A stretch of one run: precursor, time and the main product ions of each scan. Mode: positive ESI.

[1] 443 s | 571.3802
265.210 / 3, 267.288 / 6, 291.195 / 4, 307.209 / 4, 313.166 / 6, 314.215 / 3, 325.104 / 7, 327.204 / 8, 339.269 / 3, 393.181 / 3, 417.224 / 5, 435.309 / 16, 436.357 / 4, 494.323 / 48, 495.323 / 12, 506.260 / 3, 510.331 / 15, 511.201 / 5, 512.322 / 9, 513.285 / 6, 515.208 / 4, 525.031 / 15, 534.951 / 16, 535.897 / 5, 538.967 / 72, 539.975 / 85, 540.971 / 34, 541.975 / 8, 542.981 / 15, 544.000 / 7, 552.986 / 100, 553.988 / 42, 554.953 / 12, 555.189 / 9, 556.066 / 4

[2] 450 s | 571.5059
265.178 / 9, 291.108 / 5, 313.198 / 8, 325.243 / 6, 327.312 / 6, 379.234 / 9, 380.229 / 5, 435.303 / 30, 436.344 / 13, 471.126 / 6, 475.088 / 6, 492.313 / 8, 494.284 / 88, 495.303 / 13, 509.316 / 7, 510.242 / 12, 511.328 / 6, 512.337 / 27, 513.083 / 8, 513.334 / 5, 524.955 / 17, 526.093 / 9, 527.298 / 6, 529.030 / 12, 535.038 / 16, 537.084 / 9, 539.006 / 77, 539.975 / 95, 540.971 / 35, 542.977 / 14, 552.982 / 100, 554.045 / 28, 554.409 / 6, 554.999 / 13, 555.307 / 11, 555.963 / 9

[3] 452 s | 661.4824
203.005 / 12, 218.874 / 11, 298.209 / 19, 316.243 / 20, 480.164 / 51, 481.200 / 11, 495.259 / 26, 498.201 / 23, 540.154 / 12, 543.333 / 18, 545.204 / 11, 551.272 / 22, 557.299 / 17, 564.210 / 13, 567.111 / 16, 573.112 / 11, 585.181 / 29, 597.292 / 21, 601.173 / 27, 606.522 / 13, 611.228 / 23, 612.967 / 11, 617.262 / 100, 618.251 / 48, 619.304 / 26, 619.946 / 19, 629.186 / 32, 629.356 / 13, 633.126 / 15, 642.127 / 49, 643.036 / 19, 643.315 / 35, 644.250 / 21, 645.209 / 19, 647.326 / 24, 657.835 / 16

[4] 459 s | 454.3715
152.001 / 10, 180.035 / 7, 225.174 / 7, 238.010 / 9, 250.008 / 10, 255.136 / 7, 267.036 / 37, 290.034 / 100, 309.182 / 10, 312.210 / 9, 312.925 / 7, 325.143 / 14, 335.070 / 30, 346.139 / 7, 352.056 / 24, 355.167 / 14, 365.097 / 11, 368.118 / 72, 369.052 / 9, 401.186 / 9, 406.125 / 7, 407.315 / 11, 408.154 / 8, 409.212 / 7, 410.193 / 8, 417.209 / 9, 418.122 / 7, 419.026 / 9, 419.269 / 7, 425.979 / 10, 431.930 / 7, 435.239 / 40, 436.112 / 27, 436.958 / 9, 437.256 / 9, 438.103 / 9

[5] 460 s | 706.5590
380.411 / 5, 398.340 / 35, 399.310 / 12, 400.390 / 4, 507.254 / 6, 525.189 / 5, 542.129 / 4, 544.210 / 7, 560.334 / 100, 561.308 / 48, 562.303 / 9, 568.054 / 3, 568.256 / 7, 572.096 / 3, 579.241 / 3, 585.197 / 6, 617.211 / 5, 646.047 / 3, 651.742 / 3, 653.210 / 4, 659.279 / 3, 661.228 / 10, 663.348 / 6, 666.931 / 3, 671.227 / 7, 676.352 / 5, 687.344 / 4, 688.052 / 4, 688.296 / 5, 689.266 / 6, 695.459 / 4, 704.401 / 3

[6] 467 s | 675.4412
415.322 / 5, 495.287 / 4, 500.221 / 4, 528.220 / 8, 529.260 / 5, 534.219 / 3, 535.267 / 3, 556.237 / 3, 562.287 / 4, 585.296 / 36, 586.288 / 8, 587.301 / 5, 602.179 / 3, 603.248 / 9, 604.302 / 4, 611.230 / 4, 613.279 / 14, 614.165 / 4, 629.340 / 22, 630.338 / 7, 631.263 / 100, 632.289 / 35, 633.261 / 5, 639.341 / 7, 640.323 / 5, 647.260 / 7, 647.420 / 4, 648.265 / 4, 648.466 / 3, 655.993 / 5, 656.376 / 5, 657.352 / 90, 658.259 / 32, 659.344 / 10, 666.171 / 3

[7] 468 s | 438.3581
164.024 / 4, 220.023 / 4, 222.015 / 14, 234.047 / 4, 269.125 / 41, 274.063 / 100, 275.054 / 17, 283.131 / 4, 284.069 / 10, 295.121 / 26, 297.014 / 4, 313.145 / 5, 324.061 / 4, 325.158 / 6, 332.055 / 9, 337.103 / 8, 361.129 / 4, 365.142 / 5, 377.147 / 5, 378.173 / 6, 379.109 / 4, 390.132 / 9, 391.184 / 10, 392.106 / 15, 393.173 / 11, 395.206 / 7, 402.188 / 4, 403.165 / 8, 406.124 / 6, 408.107 / 6, 410.159 / 7, 418.222 / 4, 419.253 / 12, 420.124 / 85, 421.120 / 36, 422.179 / 4

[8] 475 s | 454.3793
267.113 / 46, 268.180 / 12, 269.065 / 21, 290.015 / 43, 290.990 / 11, 295.098 / 15, 313.106 / 9, 323.202 / 10, 325.102 / 8, 335.049 / 100, 336.111 / 33, 352.087 / 34, 353.065 / 18, 359.236 / 8, 362.015 / 11, 363.073 / 11, 366.153 / 8, 368.101 / 36, 369.089 / 17, 380.082 / 11, 388.173 / 14, 392.160 / 10, 393.117 / 9, 395.110 / 8, 399.400 / 8, 406.063 / 49, 407.216 / 11, 408.154 / 14, 409.112 / 17, 418.091 / 25, 419.098 / 75, 420.110 / 22, 435.280 / 18, 436.153 / 51, 437.227 / 48, 438.047 / 9

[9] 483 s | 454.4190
136.011 / 13, 226.947 / 20, 265.068 / 17, 267.116 / 21, 283.193 / 14, 287.040 / 13, 290.058 / 100, 291.101 / 27, 297.128 / 14, 303.042 / 16, 309.160 / 13, 323.127 / 20, 325.029 / 18, 335.019 / 97, 352.123 / 38, 353.212 / 18, 354.055 / 25, 368.093 / 42, 369.200 / 13, 388.111 / 17, 394.081 / 14, 396.030 / 14, 401.217 / 14, 406.124 / 37, 408.171 / 27, 411.001 / 13, 411.316 / 13, 417.294 / 38, 418.208 / 52, 419.092 / 67, 426.165 / 18, 435.247 / 95, 436.018 / 43, 436.246 / 34, 437.268 / 95, 438.178 / 15

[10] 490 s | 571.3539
511.016 / 30, 512.007 / 10, 538.996 / 16, 539.957 / 5, 540.934 / 9, 555.980 / 100, 556.977 / 22, 558.015 / 4

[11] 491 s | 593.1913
221.084 / 4, 283.147 / 6, 399.116 / 4, 407.334 / 4, 408.941 / 12, 475.897 / 5, 478.179 / 4, 489.846 / 5, 490.993 / 5, 505.004 / 12, 518.958 / 19, 533.008 / 7, 533.933 / 17, 535.003 / 15, 536.919 / 17, 537.931 / 6, 543.980 / 9, 546.910 / 44, 547.960 / 12, 548.958 / 9, 550.000 / 11, 552.397 / 10, 557.147 / 5, 560.955 / 29, 561.973 / 77, 562.930 / 57, 563.797 / 19, 564.120 / 4, 564.970 / 100, 565.929 / 26, 574.157 / 10, 575.115 / 6, 577.953 / 31, 578.494 / 5, 578.890 / 5, 584.554 / 8

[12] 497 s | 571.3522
511.000 / 27, 512.025 / 15, 521.964 / 4, 523.969 / 4, 525.001 / 7, 538.977 / 20, 540.021 / 9, 540.980 / 12, 553.023 / 18, 554.036 / 7, 554.988 / 4, 555.980 / 100, 556.952 / 32, 557.974 / 6

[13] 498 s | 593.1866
381.069 / 12, 417.322 / 10, 495.100 / 8, 500.993 / 4, 506.875 / 5, 515.363 / 6, 519.081 / 4, 520.219 / 5, 532.151 / 5, 533.052 / 8, 533.271 / 10, 533.975 / 13, 542.942 / 24, 543.949 / 8, 544.946 / 4, 546.950 / 43, 547.948 / 11, 548.962 / 12, 549.917 / 6, 556.011 / 5, 560.932 / 14, 561.942 / 41, 562.876 / 33, 563.047 / 12, 563.869 / 10, 565.021 / 70, 565.969 / 17, 566.129 / 5, 574.833 / 10, 574.995 / 7, 576.013 / 6, 577.239 / 8, 577.923 / 100, 578.970 / 35, 579.984 / 5, 591.650 / 5

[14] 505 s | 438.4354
222.036 / 12, 267.133 / 17, 269.126 / 48, 274.028 / 100, 275.050 / 18, 283.197 / 10, 283.983 / 12, 295.120 / 29, 309.120 / 12, 311.078 / 14, 323.246 / 10, 332.146 / 11, 333.282 / 10, 337.083 / 38, 338.005 / 16, 339.113 / 13, 353.148 / 26, 363.231 / 14, 365.049 / 26, 366.150 / 22, 377.033 / 12, 379.253 / 10, 388.187 / 10, 390.036 / 13, 391.177 / 16, 392.130 / 11, 393.139 / 13, 395.146 / 77, 396.175 / 16, 401.192 / 24, 403.020 / 19, 406.143 / 19, 410.084 / 19, 419.363 / 69, 420.193 / 98, 421.158 / 83

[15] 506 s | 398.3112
189.988 / 8, 205.993 / 5, 207.076 / 8, 241.176 / 6, 273.147 / 6, 275.116 / 4, 294.071 / 5, 295.047 / 7, 299.975 / 5, 305.154 / 14, 309.261 / 5, 315.071 / 7, 318.679 / 6, 320.121 / 19, 321.122 / 7, 322.097 / 6, 336.223 / 6, 337.199 / 4, 338.139 / 18, 339.207 / 9, 348.102 / 33, 349.066 / 5, 351.098 / 6, 355.121 / 72, 356.210 / 7, 361.804 / 5, 363.102 / 9, 365.114 / 5, 366.093 / 100, 367.119 / 31, 368.134 / 13, 375.931 / 5, 379.168 / 6, 380.208 / 18, 381.140 / 18, 391.991 / 5

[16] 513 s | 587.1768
303.007 / 20, 304.003 / 5, 312.983 / 5, 330.996 / 97, 331.993 / 9, 522.974 / 4, 525.365 / 4, 526.278 / 4, 526.980 / 66, 527.948 / 19, 531.044 / 5, 555.002 / 100, 555.940 / 25, 556.985 / 9, 569.318 / 6

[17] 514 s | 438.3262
144.094 / 61, 145.182 / 9, 228.161 / 29, 243.236 / 11, 269.054 / 13, 274.060 / 100, 275.094 / 30, 283.223 / 12, 295.009 / 12, 303.102 / 75, 304.065 / 17, 307.160 / 12, 309.172 / 16, 327.051 / 11, 336.041 / 14, 338.155 / 11, 349.130 / 9, 350.218 / 14, 353.148 / 13, 377.116 / 22, 382.095 / 13, 390.100 / 15, 392.128 / 12, 393.202 / 15, 395.095 / 23, 396.266 / 9, 400.090 / 9, 401.184 / 11, 403.111 / 10, 406.122 / 11, 417.381 / 9, 418.229 / 9, 419.285 / 53, 420.177 / 44, 421.120 / 30, 421.334 / 17

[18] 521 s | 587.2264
248.866 / 5, 298.976 / 6, 303.011 / 22, 304.724 / 5, 307.055 / 4, 313.991 / 6, 331.008 / 79, 331.966 / 18, 365.243 / 5, 391.101 / 6, 409.711 / 6, 425.367 / 6, 499.019 / 5, 505.082 / 10, 512.187 / 7, 515.063 / 5, 525.184 / 6, 525.912 / 4, 526.103 / 5, 527.000 / 63, 527.996 / 34, 529.048 / 7, 530.989 / 10, 551.361 / 8, 554.969 / 100, 555.957 / 44, 556.924 / 9, 560.030 / 6, 565.490 / 5, 568.174 / 8, 569.186 / 9, 571.003 / 52, 571.662 / 10, 571.956 / 67, 572.953 / 30, 574.104 / 6

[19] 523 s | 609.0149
202.998 / 23, 308.078 / 12, 321.003 / 23, 335.918 / 30, 429.161 / 15, 435.175 / 15, 456.303 / 14, 467.230 / 25, 468.259 / 22, 491.238 / 14, 492.144 / 13, 495.147 / 12, 508.292 / 14, 510.233 / 12, 529.226 / 17, 547.077 / 14, 548.989 / 26, 549.881 / 34, 552.187 / 14, 562.822 / 17, 564.251 / 17, 571.157 / 27, 572.073 / 12, 572.374 / 23, 574.030 / 15, 575.188 / 13, 576.961 / 26, 577.985 / 20, 578.818 / 16, 580.913 / 20, 589.328 / 100, 590.009 / 20, 591.239 / 14, 593.222 / 18, 601.616 / 12, 607.265 / 15

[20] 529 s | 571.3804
511.012 / 28, 512.027 / 13, 513.064 / 3, 538.996 / 18, 540.015 / 7, 541.016 / 14, 541.976 / 4, 555.047 / 15, 555.998 / 100, 556.987 / 35, 557.999 / 5, 567.033 / 8, 568.038 / 5

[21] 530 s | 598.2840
345.006 / 4, 530.056 / 4, 551.039 / 3, 552.012 / 13, 553.037 / 8, 555.005 / 64, 555.960 / 32, 556.986 / 7, 567.085 / 4, 568.016 / 20, 569.005 / 100, 569.999 / 47, 570.993 / 9, 579.932 / 8, 581.024 / 5, 582.911 / 8, 583.927 / 11, 596.024 / 14

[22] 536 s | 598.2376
344.998 / 5, 345.826 / 5, 391.133 / 5, 395.242 / 6, 419.232 / 5, 493.991 / 5, 494.891 / 5, 495.188 / 5, 501.297 / 9, 508.459 / 5, 509.178 / 4, 520.053 / 8, 523.965 / 5, 538.945 / 8, 551.960 / 18, 553.051 / 12, 554.017 / 6, 554.982 / 76, 555.978 / 55, 556.984 / 19, 558.977 / 5, 564.280 / 5, 565.030 / 6, 565.927 / 5, 567.050 / 4, 568.032 / 34, 569.003 / 100, 569.967 / 58, 570.888 / 12, 579.154 / 8, 580.101 / 24, 581.027 / 14, 581.270 / 4, 582.100 / 5, 582.933 / 17, 583.948 / 10

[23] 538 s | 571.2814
510.978 / 26, 511.971 / 14, 538.958 / 16, 539.933 / 5, 540.975 / 12, 541.954 / 5, 555.006 / 9, 555.986 / 100, 556.980 / 44, 558.023 / 7

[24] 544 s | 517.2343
184.041 / 100, 209.082 / 5, 265.171 / 6, 293.163 / 5, 305.134 / 6, 323.206 / 15, 377.106 / 11, 391.125 / 5, 399.261 / 8, 400.144 / 5, 401.218 / 17, 402.080 / 7, 403.261 / 4, 405.126 / 7, 406.205 / 5, 417.313 / 14, 418.247 / 10, 419.287 / 34, 420.292 / 10, 435.322 / 22, 436.299 / 12, 437.379 / 8, 439.234 / 8, 445.221 / 5, 457.329 / 6, 459.171 / 10, 460.188 / 6, 461.159 / 6, 485.234 / 5, 490.260 / 5, 497.199 / 6, 498.262 / 9, 499.218 / 17, 500.251 / 89, 501.292 / 12, 507.154 / 5

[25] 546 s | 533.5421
219.094 / 11, 265.042 / 13, 283.172 / 13, 285.156 / 32, 317.199 / 10, 320.299 / 10, 333.249 / 17, 389.114 / 11, 391.237 / 10, 393.223 / 10, 395.097 / 11, 397.249 / 12, 407.193 / 13, 409.098 / 22, 417.293 / 71, 418.301 / 32, 419.337 / 16, 424.930 / 10, 434.310 / 10, 435.309 / 73, 436.297 / 43, 437.244 / 10, 445.240 / 14, 453.278 / 54, 454.292 / 19, 463.259 / 15, 472.232 / 17, 475.193 / 25, 486.141 / 10, 488.102 / 15, 489.125 / 13, 504.221 / 11, 514.246 / 14, 515.237 / 100, 516.221 / 57, 517.259 / 38

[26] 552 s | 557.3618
513.089 / 8, 525.028 / 39, 526.023 / 35, 527.020 / 12, 539.025 / 100, 540.032 / 31, 541.057 / 6

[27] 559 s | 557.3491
513.068 / 7, 525.044 / 48, 526.033 / 34, 526.999 / 12, 539.006 / 100, 539.998 / 29, 541.025 / 9

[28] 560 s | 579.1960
531.029 / 16, 532.016 / 6, 547.027 / 7, 548.006 / 100, 548.991 / 56, 550.025 / 14, 560.938 / 7

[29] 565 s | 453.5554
187.132 / 73, 188.160 / 20, 197.064 / 12, 199.133 / 6, 211.116 / 5, 212.106 / 37, 213.160 / 14, 214.149 / 4, 225.169 / 7, 226.127 / 14, 227.113 / 11, 228.147 / 5, 239.156 / 4, 255.131 / 3, 267.289 / 3, 269.220 / 5, 281.213 / 4, 283.240 / 11, 295.117 / 4, 296.204 / 4, 297.227 / 7, 299.174 / 8, 313.209 / 6, 325.182 / 4, 327.217 / 7, 337.186 / 5, 341.215 / 6, 343.230 / 7, 355.187 / 100, 356.205 / 24, 357.210 / 4, 382.243 / 4, 383.194 / 4, 417.208 / 9, 435.299 / 23, 436.401 / 6

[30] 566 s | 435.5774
209.052 / 21, 249.049 / 9, 251.103 / 9, 263.164 / 18, 265.179 / 34, 275.145 / 10, 283.192 / 8, 291.114 / 8, 293.214 / 7, 299.145 / 9, 305.221 / 12, 307.195 / 24, 311.203 / 17, 323.164 / 16, 324.271 / 7, 325.204 / 14, 326.161 / 12, 327.174 / 18, 331.165 / 8, 335.305 / 13, 337.165 / 24, 345.255 / 14, 347.181 / 8, 353.204 / 10, 365.247 / 13, 377.203 / 10, 379.212 / 21, 380.266 / 13, 393.293 / 9, 399.273 / 47, 400.294 / 15, 405.264 / 17, 416.959 / 13, 417.271 / 100, 418.299 / 27, 419.233 / 12

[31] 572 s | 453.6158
159.132 / 5, 173.130 / 6, 175.165 / 7, 187.126 / 49, 188.135 / 14, 197.119 / 11, 212.137 / 25, 213.188 / 6, 226.115 / 7, 227.136 / 11, 257.157 / 14, 267.241 / 5, 283.169 / 11, 297.217 / 9, 299.199 / 8, 311.186 / 8, 327.194 / 7, 329.163 / 9, 337.154 / 9, 339.220 / 8, 341.173 / 9, 343.158 / 5, 355.187 / 82, 356.246 / 16, 357.310 / 7, 365.199 / 16, 366.226 / 9, 369.240 / 6, 379.252 / 7, 391.260 / 6, 399.317 / 6, 417.295 / 32, 418.342 / 10, 435.259 / 100, 436.287 / 31, 437.266 / 5

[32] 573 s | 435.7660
173.103 / 10, 227.046 / 10, 249.041 / 13, 263.173 / 12, 265.175 / 29, 267.155 / 13, 275.210 / 10, 280.192 / 14, 283.178 / 11, 291.268 / 9, 307.239 / 11, 311.149 / 34, 313.122 / 12, 319.216 / 19, 321.142 / 58, 323.157 / 15, 325.185 / 13, 333.285 / 10, 337.207 / 20, 338.229 / 9, 339.294 / 17, 347.173 / 11, 351.151 / 14, 361.182 / 9, 365.114 / 23, 366.241 / 13, 379.260 / 35, 391.227 / 14, 392.246 / 10, 399.172 / 13, 401.269 / 10, 405.333 / 11, 416.296 / 13, 417.273 / 100, 418.268 / 26, 419.279 / 40

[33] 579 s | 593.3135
199.048 / 5, 213.146 / 9, 225.135 / 4, 237.062 / 5, 281.136 / 7, 283.176 / 7, 285.173 / 9, 293.177 / 48, 294.212 / 8, 297.177 / 5, 311.152 / 25, 312.236 / 4, 323.154 / 4, 375.351 / 7, 383.046 / 4, 391.187 / 7, 395.141 / 7, 399.245 / 7, 407.143 / 5, 408.167 / 4, 409.126 / 7, 417.319 / 94, 418.312 / 25, 435.315 / 51, 436.286 / 18, 437.237 / 5, 453.327 / 9, 477.245 / 9, 495.249 / 65, 496.275 / 27, 515.238 / 16, 516.259 / 5, 533.223 / 100, 534.196 / 24, 535.294 / 4, 561.938 / 4

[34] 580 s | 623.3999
294.242 / 7, 319.116 / 11, 320.210 / 10, 330.962 / 14, 353.053 / 8, 368.927 / 8, 369.124 / 16, 370.209 / 8, 423.165 / 100, 424.119 / 27, 425.324 / 28, 441.142 / 9, 463.211 / 9, 464.116 / 10, 472.303 / 11, 477.181 / 35, 495.166 / 53, 496.128 / 9, 504.277 / 8, 508.309 / 8, 523.150 / 8, 527.085 / 10, 531.022 / 15, 545.155 / 7, 551.211 / 59, 559.127 / 20, 569.165 / 99, 570.159 / 20, 580.678 / 17, 582.190 / 9, 583.274 / 9, 601.459 / 9, 604.027 / 15, 604.585 / 8, 605.260 / 15, 606.146 / 11

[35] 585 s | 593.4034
283.160 / 4, 293.153 / 11, 294.156 / 4, 311.176 / 15, 339.268 / 6, 365.256 / 5, 391.309 / 5, 405.266 / 11, 407.141 / 5, 409.082 / 5, 417.312 / 31, 418.285 / 10, 419.499 / 3, 421.201 / 8, 435.310 / 50, 436.313 / 12, 437.223 / 4, 451.292 / 3, 452.277 / 4, 453.356 / 8, 463.220 / 3, 477.253 / 13, 478.389 / 4, 493.335 / 13, 494.249 / 7, 495.294 / 100, 496.240 / 29, 515.199 / 9, 533.226 / 45, 534.240 / 19, 561.896 / 3, 563.942 / 6, 564.932 / 3, 573.293 / 4, 575.194 / 5, 577.186 / 4

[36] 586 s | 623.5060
203.029 / 26, 349.014 / 59, 369.087 / 59, 396.092 / 30, 418.261 / 29, 419.203 / 33, 423.194 / 41, 424.172 / 51, 426.273 / 50, 439.222 / 32, 467.334 / 31, 468.165 / 29, 469.169 / 54, 470.741 / 24, 477.239 / 23, 495.222 / 62, 507.108 / 38, 527.231 / 30, 551.134 / 36, 556.583 / 23, 563.166 / 45, 565.174 / 36, 569.277 / 31, 576.229 / 30, 577.213 / 22, 578.985 / 22, 581.092 / 44, 582.343 / 23, 587.344 / 43, 588.190 / 23, 592.070 / 39, 604.228 / 100, 605.031 / 25, 605.310 / 46, 606.176 / 82, 607.041 / 58

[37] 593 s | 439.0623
157.110 / 4, 183.094 / 3, 267.199 / 15, 268.291 / 4, 269.223 / 7, 279.228 / 4, 281.188 / 9, 285.226 / 3, 291.160 / 4, 297.183 / 6, 299.138 / 6, 307.246 / 13, 309.199 / 9, 313.202 / 6, 323.192 / 3, 325.245 / 5, 327.211 / 3, 337.242 / 4, 355.273 / 6, 403.345 / 28, 404.319 / 9, 419.278 / 6, 420.291 / 4, 421.311 / 100, 422.321 / 28

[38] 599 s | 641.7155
202.996 / 100, 273.077 / 6, 303.138 / 4, 320.116 / 7, 345.092 / 5, 362.241 / 5, 381.088 / 6, 397.334 / 5, 404.116 / 8, 446.103 / 6, 455.185 / 6, 467.247 / 5, 471.306 / 8, 497.303 / 6, 508.460 / 7, 514.522 / 5, 517.334 / 5, 522.151 / 5, 540.178 / 5, 558.047 / 10, 562.218 / 7, 576.712 / 5, 579.116 / 8, 581.049 / 8, 588.272 / 7, 602.018 / 23, 611.057 / 7, 622.303 / 4, 623.160 / 11, 624.208 / 12, 624.605 / 8, 625.210 / 5, 625.421 / 7, 627.647 / 5, 631.147 / 4, 632.337 / 7

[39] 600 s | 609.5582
209.060 / 7, 225.100 / 7, 239.115 / 8, 253.102 / 11, 265.173 / 14, 267.118 / 10, 285.147 / 10, 293.141 / 19, 295.156 / 10, 311.133 / 66, 312.163 / 14, 347.250 / 12, 363.184 / 10, 365.247 / 18, 383.212 / 13, 393.111 / 8, 407.305 / 8, 411.107 / 24, 412.098 / 7, 415.334 / 10, 433.270 / 33, 434.256 / 15, 445.180 / 49, 446.199 / 22, 447.074 / 7, 451.257 / 10, 463.175 / 48, 464.179 / 9, 469.299 / 11, 511.293 / 13, 529.255 / 100, 530.270 / 39, 531.185 / 19, 532.208 / 31, 549.204 / 36, 550.192 / 12

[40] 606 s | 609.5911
181.113 / 6, 221.022 / 5, 225.133 / 5, 265.154 / 7, 269.151 / 7, 285.179 / 6, 293.134 / 8, 311.106 / 26, 332.152 / 5, 347.231 / 8, 365.209 / 15, 383.198 / 5, 409.072 / 10, 411.109 / 8, 433.208 / 7, 445.203 / 18, 446.252 / 7, 451.293 / 15, 452.259 / 6, 463.168 / 19, 469.330 / 10, 479.215 / 5, 490.160 / 15, 510.159 / 5, 511.324 / 7, 529.284 / 38, 530.270 / 9, 531.198 / 22, 532.145 / 10, 548.092 / 7, 549.250 / 100, 550.183 / 28, 578.292 / 5, 590.295 / 15, 591.176 / 13, 592.161 / 6

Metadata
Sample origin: Fungi
Acquired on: amaZon X
Preparation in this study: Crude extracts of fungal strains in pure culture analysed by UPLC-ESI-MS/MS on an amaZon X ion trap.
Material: crude extract of pure fungal culture
Method: UPLC-ESI-MS/MS, amaZon X
Setting: root endosphere isolate
Study: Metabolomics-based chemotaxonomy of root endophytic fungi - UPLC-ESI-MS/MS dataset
